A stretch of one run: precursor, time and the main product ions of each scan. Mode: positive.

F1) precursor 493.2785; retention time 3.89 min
139.0758 37
143.1113 41
167.0681 38
183.1018 38
199.1268 48
227.1286 38
265.1406 44
279.1195 54
293.0150 46
321.1626 47
378.4627 42
395.3897 44
421.2726 38
430.3589 45
435.2390 38
491.3157 68
491.3879 37
493.2817 100

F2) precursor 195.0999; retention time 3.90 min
90.1012 43
128.1560 8
133.0882 30
139.1086 19
192.1470 36
195.0972 100

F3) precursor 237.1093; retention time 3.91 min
95.0898 48
115.0044 38
124.1216 53
153.0893 25
159.1172 42
166.0777 31
187.0883 51
193.0381 38
194.9847 42
196.2525 5
196.8183 5
212.9753 31
219.0525 40
227.1165 51
237.1071 100

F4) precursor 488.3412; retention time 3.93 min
103.0773 30
107.0890 20
160.9908 20
173.1217 16
175.1153 16
208.1074 15
230.1041 19
245.0740 18
245.1405 15
253.1026 16
273.1040 15
285.1798 16
352.2105 17
435.2669 22
451.2762 20
453.2952 16
471.3471 20
488.3425 100

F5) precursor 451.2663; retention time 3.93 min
91.0585 33
123.1004 23
125.0957 23
159.1146 22
161.1144 24
184.0767 24
243.0894 24
259.0865 26
277.1135 26
339.1089 24
349.1987 23
375.1707 23
414.2227 37
415.1759 36
415.2602 24
433.2460 25
449.2532 37
451.2652 100

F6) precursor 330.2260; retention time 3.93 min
101.0582 39
101.8853 41
149.0599 100
155.1005 37
157.8458 50
163.0810 39
165.1234 36
209.1165 74
233.0992 52
235.1310 40
267.1608 39
279.1956 37
295.1867 80
295.2255 38
297.1514 44
297.1917 36
311.2119 41
328.2262 44

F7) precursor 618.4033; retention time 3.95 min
105.0702 41
181.0469 43
187.1208 44
243.0863 37
259.1378 43
261.1867 42
271.0972 41
279.1591 53
303.1047 41
311.1313 37
339.2115 43
349.2025 41
382.0948 61
424.1579 42
473.6807 37
567.1625 43
616.4115 45
618.4067 100

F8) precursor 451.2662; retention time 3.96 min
89.0570 54
105.0356 42
121.0665 39
133.0677 36
155.0980 42
171.0979 45
187.0610 36
241.0975 44
251.1014 41
276.1481 38
277.1421 46
309.1743 35
353.0954 37
379.6545 39
407.2047 35
443.6649 49
449.2517 70
451.2631 100

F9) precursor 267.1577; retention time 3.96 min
123.1203 14
129.0916 31
181.0710 42
185.1248 32
191.1094 13
191.1397 31
195.1040 33
227.0984 39
232.1441 29
233.1053 21
243.0894 16
244.0947 25
248.0614 29
249.1504 27
249.1835 30
249.2526 20
255.0641 24
267.1616 100

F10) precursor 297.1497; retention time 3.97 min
93.0690 48
134.1017 49
150.1203 46
167.0809 45
174.0620 46
181.0960 50
190.0830 46
201.0887 56
204.0993 46
211.1139 49
229.0800 46
232.0910 49
237.0959 100
242.0894 51
247.0792 43
273.0614 43
279.1385 43
289.1145 47

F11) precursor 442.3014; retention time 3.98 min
107.0706 38
137.0832 33
139.1086 31
163.0734 28
189.0429 28
209.0451 41
211.1110 27
245.1923 26
247.1355 27
253.1406 29
267.1707 29
270.0999 27
291.1699 28
410.2230 29
415.1580 28
425.2559 41
440.1990 32
442.3051 100

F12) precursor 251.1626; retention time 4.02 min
86.0676 7
105.0702 15
131.0846 19
135.0841 14
163.1114 21
165.0799 16
167.1065 15
195.1344 12
199.0304 10
203.0611 16
206.1149 8
208.9932 11
227.1043 23
233.0627 22
233.1234 26
251.1611 100

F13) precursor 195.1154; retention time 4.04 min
107.0212 2
124.9336 3
125.0375 11
131.0892 3
133.0288 3
134.1040 3
139.0486 7
150.9740 3
151.0497 3
165.0724 2
167.0192 2
168.0871 3
176.1481 3
177.0975 5
178.0105 3
183.1555 3
193.0988 3
195.1147 100

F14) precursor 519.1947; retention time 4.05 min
162.9136 14
203.1066 12
287.1709 12
335.2433 12
337.1096 14
389.2314 12
439.2335 12
461.2466 12
464.1887 13
475.2116 19
483.2953 11
483.6537 12
501.2149 24
503.3089 16
507.4965 16
517.2487 16
517.2789 19
519.1958 100

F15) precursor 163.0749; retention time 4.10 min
75.0283 34
105.0322 62
128.0885 48
136.0842 31
139.9860 61
147.0525 27
161.0136 27
163.0772 100

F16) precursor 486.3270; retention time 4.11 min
95.0840 29
99.0480 31
103.0754 51
104.0803 34
121.0622 30
147.1040 33
170.1113 30
179.0385 31
180.0774 29
181.0470 28
186.0755 31
189.1086 30
191.0683 31
294.2105 29
388.2398 32
401.2537 36
483.2910 30
486.3308 100

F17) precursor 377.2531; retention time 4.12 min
98.1124 38
133.1045 37
152.1144 39
178.1326 40
183.1045 67
187.0938 52
189.1277 39
193.1210 34
205.1231 47
211.1024 35
265.1794 34
293.1749 41
327.1253 33
340.9677 42
341.1973 37
359.2446 90
360.1910 34
360.2464 100

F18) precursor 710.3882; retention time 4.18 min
179.0838 2
191.0850 3
192.0927 4
205.1010 2
218.1105 2
233.1315 14
278.1909 100
279.1948 32
280.1959 4

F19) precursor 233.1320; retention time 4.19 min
91.0521 15
106.0731 11
117.0684 9
118.0840 10
155.0831 21
164.1693 10
165.0671 9
173.0876 10
202.8345 10
203.0887 16
204.0921 15
205.1012 14
215.0839 10
217.1053 10
218.1082 18
219.1093 10
225.0121 9
233.1326 100

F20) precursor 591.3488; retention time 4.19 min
114.0704 6
122.1055 5
152.0579 4
167.0731 4
178.0810 5
205.1038 6
207.1866 4
233.1320 19
266.9821 4
278.1904 100
279.1936 17
280.1916 8
321.1124 5
364.2237 5
381.0539 5
517.3149 5
564.3157 4
588.7825 4

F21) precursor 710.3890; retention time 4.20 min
180.0826 2
191.0870 3
218.1059 2
233.1316 11
278.0297 2
278.1911 100
279.1937 23

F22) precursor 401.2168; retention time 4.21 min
91.0566 44
110.0698 58
136.0818 43
153.0548 55
155.1054 51
157.0949 45
158.0956 56
177.1283 49
228.1271 45
231.1124 47
236.0763 100
263.1888 45
288.1721 60
291.2003 44
295.2239 50
367.2195 48
370.0555 44
401.2199 66

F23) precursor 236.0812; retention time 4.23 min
100.9904 5
114.0938 6
145.0173 13
145.0920 5
146.0409 9
146.0850 5
155.0717 22
157.0712 5
158.0558 5
159.0546 6
163.0259 16
164.0218 5
181.0352 8
181.0624 7
199.0502 5
214.0917 12
229.1072 5
236.0800 100

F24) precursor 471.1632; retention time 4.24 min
99.0559 37
102.0901 30
123.1182 27
147.1128 30
173.0930 28
183.1529 29
194.1224 29
197.0834 31
217.1061 32
227.1315 28
231.1216 31
235.1770 27
242.2967 27
261.1096 49
279.1626 29
393.1673 30
426.2570 29
471.1625 100

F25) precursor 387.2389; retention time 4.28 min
105.0723 41
121.0273 39
125.0975 86
149.0942 39
189.1138 39
222.1601 42
227.1359 52
229.0849 50
233.0538 49
267.1350 39
277.2131 38
293.2212 39
323.0999 48
325.2260 41
351.1780 37
352.1809 44
371.2061 41
387.2332 100

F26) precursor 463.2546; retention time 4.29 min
97.0676 53
159.9508 59
171.0985 55
184.9977 54
188.1284 61
207.1152 64
209.1170 70
214.0152 66
217.1442 100
227.1338 72
229.1402 69
231.0944 55
275.1496 55
301.1603 59
389.1922 54
445.2405 84
461.2545 89
461.2875 84

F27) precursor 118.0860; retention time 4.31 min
100.0238 15
118.0869 100

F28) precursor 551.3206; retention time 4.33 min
171.0980 22
173.0931 26
175.0813 22
193.0851 21
209.0665 27
225.1257 29
236.1444 25
273.1075 23
291.1541 28
321.0914 23
347.1726 22
348.1782 26
398.2092 23
443.4852 29
474.9279 21
549.2952 40
549.3300 23
551.3224 100

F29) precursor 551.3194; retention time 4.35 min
104.1167 26
119.0863 24
217.0855 24
249.1490 28
267.1641 31
297.0474 30
323.1498 25
337.2008 27
371.2152 25
395.4804 26
433.2232 35
449.9259 25
501.2111 26
533.3303 26
538.9968 24
548.2916 28
549.2994 48
551.3198 100

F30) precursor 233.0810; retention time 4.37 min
99.0795 76
125.0957 68
173.0882 76
179.1048 49
185.9614 59
186.2136 22
187.8748 43
191.0325 68
204.0652 56
217.1065 59
221.0901 75
222.0815 100
223.1196 71
233.0811 81

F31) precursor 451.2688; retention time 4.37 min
111.0439 16
125.0913 20
137.0971 21
139.0523 18
227.1273 30
230.0860 20
241.1005 18
245.1532 17
257.1351 18
309.1881 22
327.0172 18
358.2390 17
369.2414 18
398.2287 18
433.2146 17
434.2562 20
449.2500 100
451.2651 73

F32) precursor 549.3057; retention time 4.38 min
99.0835 91
121.0643 84
121.1058 100
151.0325 83
174.8628 80
181.0801 80
191.1012 95
216.1317 80
216.9595 91
237.9592 80
281.0822 83
285.1597 92
386.4437 86
423.2003 87
492.1413 84
498.3215 91
498.7476 86
549.2990 95

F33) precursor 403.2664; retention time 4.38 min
139.1109 87
139.1320 46
141.0898 43
149.0917 45
157.1148 46
181.1218 65
201.0999 52
203.0810 49
215.1304 59
229.1403 100
231.1245 49
233.1477 44
305.1223 43
343.2177 43
355.6663 58
356.1163 44
365.1577 43
387.2492 45

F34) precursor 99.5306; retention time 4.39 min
88.0225 41
90.5868 42
97.0293 100
99.5293 43

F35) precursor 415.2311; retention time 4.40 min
94.0709 30
95.0859 30
125.0923 40
153.0918 31
171.0641 30
171.1031 68
183.1125 33
207.1009 36
227.1279 36
228.1226 36
268.1594 30
291.1869 33
323.2392 32
336.2195 31
353.2000 31
365.1541 29
413.2100 30
415.2354 100

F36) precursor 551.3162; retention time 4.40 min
177.0648 35
209.1198 30
251.2275 30
261.2478 36
264.0765 36
265.1340 67
281.0690 30
337.1039 42
443.2338 46
479.2263 33
484.1172 31
489.2834 30
497.2749 32
518.3014 33
535.2925 33
549.2606 75
549.2944 70
551.3178 100

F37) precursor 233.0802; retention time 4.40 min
97.1028 33
108.0871 42
111.0398 36
141.0473 42
146.1258 30
155.0659 37
173.0845 94
193.1016 29
198.1620 32
201.1366 44
207.0637 33
210.1013 48
215.1246 30
215.1800 29
217.0797 33
217.1075 66
218.1148 45
233.0789 100

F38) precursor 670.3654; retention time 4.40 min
119.0863 23
133.0838 24
163.1039 24
167.0706 22
173.0780 23
217.1082 33
218.1090 21
225.1047 24
237.0647 25
261.1514 25
263.1050 22
306.1685 25
325.1291 27
381.2560 22
489.1823 22
503.2419 22
667.5052 23
670.3651 100

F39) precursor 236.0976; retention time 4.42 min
97.9902 44
98.1044 42
108.0911 48
119.0039 53
119.0841 38
125.0935 70
126.1005 44
133.0997 42
153.1138 50
155.1103 36
159.1196 68
171.0380 52
191.1038 40
195.1122 36
200.1348 41
201.1383 42
217.0385 44
218.1453 100

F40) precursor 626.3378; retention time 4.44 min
95.0820 24
153.0904 24
166.0981 23
167.0731 29
170.0853 26
175.0785 23
183.1124 23
193.1264 22
227.1314 27
383.1432 38
383.2653 24
408.1761 29
587.3124 26
588.3217 23
603.6944 23
609.2019 27
610.3246 29
626.3378 100

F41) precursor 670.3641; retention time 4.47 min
129.0511 17
155.0682 41
173.0816 19
207.1354 15
217.1070 21
265.0986 18
309.0312 15
323.1251 15
340.1364 15
343.1149 16
389.1772 33
421.2686 15
433.2038 27
469.6918 18
477.2328 25
552.2264 16
653.3456 36
670.3659 100

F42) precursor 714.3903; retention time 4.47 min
122.0815 31
173.0825 43
180.1441 29
191.7945 30
217.1062 44
245.1396 49
267.1027 26
289.1925 27
343.1923 33
357.1416 26
370.1668 28
395.1171 29
399.2533 33
433.2072 35
434.2194 28
518.2882 27
663.4033 32
714.3922 100

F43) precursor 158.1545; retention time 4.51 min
102.0901 39
128.9697 19
141.0851 16
156.0701 21
158.1533 100

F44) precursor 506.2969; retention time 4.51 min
109.1001 43
111.0460 39
133.0998 43
172.0745 59
185.1140 47
213.1245 53
217.0885 44
227.1252 81
245.1328 100
246.1452 47
247.2105 41
263.2050 44
284.1605 43
379.2325 50
453.2456 52
454.2564 42
471.2510 53
503.2642 51

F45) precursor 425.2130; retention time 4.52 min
114.0938 29
125.1047 28
157.0850 22
161.0993 21
173.1348 22
227.1512 24
229.1643 23
282.1332 27
293.2190 26
388.6903 32
391.2224 22
400.1671 42
407.2850 26
409.2251 22
423.0369 21
423.2384 29
423.2881 22
425.2130 100

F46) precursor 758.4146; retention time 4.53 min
115.0727 16
133.0855 19
137.0594 19
155.0717 26
161.0665 17
174.0883 19
252.1011 17
261.1357 19
262.1418 19
306.1164 16
375.2132 19
389.1775 28
433.2036 17
510.7979 19
696.0842 16
742.3838 26
756.3396 16
758.4163 100

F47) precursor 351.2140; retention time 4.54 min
99.0816 18
139.0734 22
153.1041 18
171.1318 22
173.1636 18
191.1480 19
201.1254 19
233.0416 20
252.1453 20
261.1321 17
297.1023 20
304.3589 21
307.2757 23
309.1289 23
333.0702 17
335.2142 17
340.6703 19
351.2114 100

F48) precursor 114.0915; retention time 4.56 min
114.0912 100
114.1512 4

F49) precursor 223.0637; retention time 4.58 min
105.0581 15
113.1339 11
127.1162 13
147.1165 12
149.0942 17
160.8749 14
161.0944 15
164.9677 18
184.8139 14
190.1352 19
191.0065 17
192.0864 19
200.9676 12
206.1609 12
207.0326 59
209.0073 28
210.1100 13
223.0643 100

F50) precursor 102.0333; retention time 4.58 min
79.0201 100
81.0581 8
88.0225 55
88.0562 21
97.0269 85

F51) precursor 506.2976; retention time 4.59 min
83.0479 43
139.9799 64
163.1052 48
169.1249 45
171.0961 42
181.1226 42
207.1067 50
209.1199 84
227.1285 100
258.1149 42
271.2021 43
283.1470 67
285.0458 48
285.1465 49
327.1757 64
450.2889 46
471.2575 90
504.3315 49

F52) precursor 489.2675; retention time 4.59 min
143.1065 44
163.1116 100
179.0677 41
225.1794 50
227.1270 78
238.1404 46
240.0524 43
246.1490 43
273.1108 53
293.1783 43
296.1574 46
347.1959 50
434.2897 46
441.0813 46
453.2532 54
457.2652 44
469.1274 57
472.3364 43

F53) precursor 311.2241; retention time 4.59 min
99.0816 43
101.0583 54
107.0871 44
121.0359 39
121.0644 37
139.0735 44
139.1124 57
151.9772 36
153.0943 37
167.1092 38
168.1078 36
170.0906 42
223.1336 71
273.1798 39
290.1195 42
293.2104 100
309.2059 39
311.2255 78

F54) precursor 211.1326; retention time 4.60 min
91.0604 34
95.0490 47
95.0820 47
105.0355 69
111.0837 54
133.1067 75
135.0749 33
149.0589 66
150.0617 42
152.0065 54
157.1049 58
175.1127 41
177.0965 44
193.1236 37
194.9846 47
195.1289 40
211.1307 100

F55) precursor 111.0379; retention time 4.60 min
93.0383 59
102.0349 100

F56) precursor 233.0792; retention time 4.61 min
98.0296 31
101.0203 46
169.1221 28
173.0798 36
202.1104 38
203.1461 19
211.0532 28
215.1333 40
216.1433 26
217.1067 55
217.1470 59
219.9860 30
220.0067 23
231.1275 41
233.0760 100

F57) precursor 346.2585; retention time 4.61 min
95.0820 38
125.0968 39
139.1109 38
157.1250 100
165.1310 40
173.0798 41
176.1269 38
187.1290 36
211.1331 36
212.1289 44
221.0872 42
223.1315 38
257.1446 41
277.1797 38
293.2238 43
294.2172 39
311.2234 93
312.2216 77

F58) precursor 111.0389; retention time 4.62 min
88.0244 100
96.0089 55
96.9854 9
99.0143 47
99.0737 5
100.0079 8
100.0337 40
106.0343 52

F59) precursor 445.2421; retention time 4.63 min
99.0440 45
125.0973 92
132.1041 43
155.1065 55
156.1148 58
161.0968 43
209.1544 66
228.1314 43
239.1249 82
259.1602 72
291.2480 55
308.2313 46
377.2260 44
392.4226 46
409.2117 45
411.2394 100
427.2437 48
429.2614 77

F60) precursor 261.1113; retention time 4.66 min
84.9592 20
116.9871 72
131.0871 53
141.0191 69
145.0490 55
151.1109 55
189.0049 31
225.1496 45
227.1446 11
239.0893 38
245.1303 33
261.1079 100

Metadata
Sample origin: Homo sapiens
Instrument: maXis
Study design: Skin swabs from a single volunteer were collected at psoriasis lesions and at nearby healthy skin to compare skin metabolites. The design is a pilot observational comparison of lesional versus healthy skin, with blanks and empty swabs.
Sample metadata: method: C18 reverse phase, ESI positive, maXis; clinical group: healthy; extract: ethanol-water (1:1); material: skin swab
Dataset: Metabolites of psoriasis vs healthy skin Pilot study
